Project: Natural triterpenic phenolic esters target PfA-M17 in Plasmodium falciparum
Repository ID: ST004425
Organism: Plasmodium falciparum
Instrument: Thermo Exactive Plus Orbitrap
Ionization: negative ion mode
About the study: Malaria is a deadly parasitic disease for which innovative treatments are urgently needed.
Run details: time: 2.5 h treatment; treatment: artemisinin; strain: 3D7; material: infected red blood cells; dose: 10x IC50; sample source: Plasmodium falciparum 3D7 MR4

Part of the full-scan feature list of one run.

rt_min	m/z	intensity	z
11.55	331.223	6.9e5	1
11.55	206.118	5.9e5	1
11.55	330.100	5.1e5	-
11.55	313.212	4.8e5	1
11.55	315.227	4.4e5	1
11.55	500.405	4.1e5	1
11.56	169.047	3.4e6	-
11.56	320.235	6.1e5	1
11.56	373.269	4.8e5	1
11.59	283.027	4.5e5	-
11.62	199.022	2.9e6	1
11.62	257.027	6.9e5	-
11.62	221.003	5.2e5	-
11.63	227.053	6.0e5	1
11.63	214.987	4.4e5	-
11.64	201.025	2.2e6	1
11.65	299.005	8.1e5	-
11.65	218.005	4.7e5	1
11.68	117.055	5.8e5	-
11.70	218.102	1.8e6	1
11.70	219.086	2.2e6	-
11.70	327.036	5.7e5	-
11.71	388.269	1.7e6	1
11.71	229.056	1.1e6	-
11.71	122.024	6.5e5	-
11.77	359.156	7.5e5	1
11.84	209.058	2.6e6	1
11.84	262.128	1.3e6	-
11.84	173.100	4.0e5	-
11.85	245.033	3.2e6	-
11.85	273.064	1.8e6	-
11.85	277.128	8.8e5	1
11.85	355.067	4.5e5	1
11.86	155.032	5.5e5	-
11.87	324.214	5.3e5	-
11.88	211.055	8.8e5	1
11.88	257.087	6.6e5	-
11.97	125.024	4.4e5	-
11.98	260.149	2.8e6	1
11.98	251.050	1.8e6	-
11.98	171.065	4.1e5	-
12.03	488.234	1.1e6	1
12.03	359.156	4.2e5	-
12.08	185.021	5.8e5	-
12.09	232.118	3.7e6	1
12.09	181.071	5.3e5	-
12.10	216.159	2.0e6	1
12.10	213.074	6.1e5	1
12.11	208.074	5.3e5	-
12.13	141.055	8.8e5	1
12.13	389.300	4.9e5	1
12.13	183.027	3.9e5	-
12.14	121.029	1.2e6	1
12.15	246.133	4.0e5	-
12.16	263.149	2.3e6	-
12.16	279.081	1.6e6	-
12.16	174.113	9.7e5	-
12.16	198.082	8.5e5	-
12.16	211.058	4.4e5	-
12.16	183.032	4.4e5	-
12.16	356.102	3.7e5	-
12.22	235.117	1.7e6	1
12.23	307.112	4.2e5	-
12.27	234.133	1.7e6	-
12.27	194.094	4.6e5	-
12.28	217.107	2.0e6	-
12.28	131.071	6.0e5	-
12.32	152.071	6.5e5	1
12.33	262.165	1.7e6	1
12.33	219.142	9.8e5	-
12.34	265.167	3.8e5	-
12.36	261.072	1.8e6	1
12.38	490.177	7.6e5	1
12.38	115.003	3.9e5	-
12.39	129.055	1.4e6	1
12.39	373.305	1.0e6	-
12.39	114.092	8.8e5	-
12.39	247.117	6.9e5	-
12.39	173.100	6.0e5	-
12.42	304.077	8.2e5	1
12.42	269.038	6.0e5	1
12.43	229.045	6.9e5	1
12.50	317.243	1.1e6	1
12.50	149.062	9.1e5	-
12.51	245.138	1.3e6	-
12.51	318.093	8.2e5	1
12.53	229.191	2.2e6	-
12.53	131.034	2.0e6	-
12.53	275.087	1.3e6	1
12.55	157.086	4.7e5	-
12.56	300.217	5.5e5	1
12.56	361.099	5.1e5	1
12.58	289.212	2.5e6	1
12.59	177.022	4.2e5	-
12.63	264.048	6.9e5	1
12.64	182.045	3.4e6	1
12.64	123.032	1.5e6	1
12.64	161.081	4.4e5	-
12.67	257.038	9.5e5	1
12.67	351.078	6.2e5	-
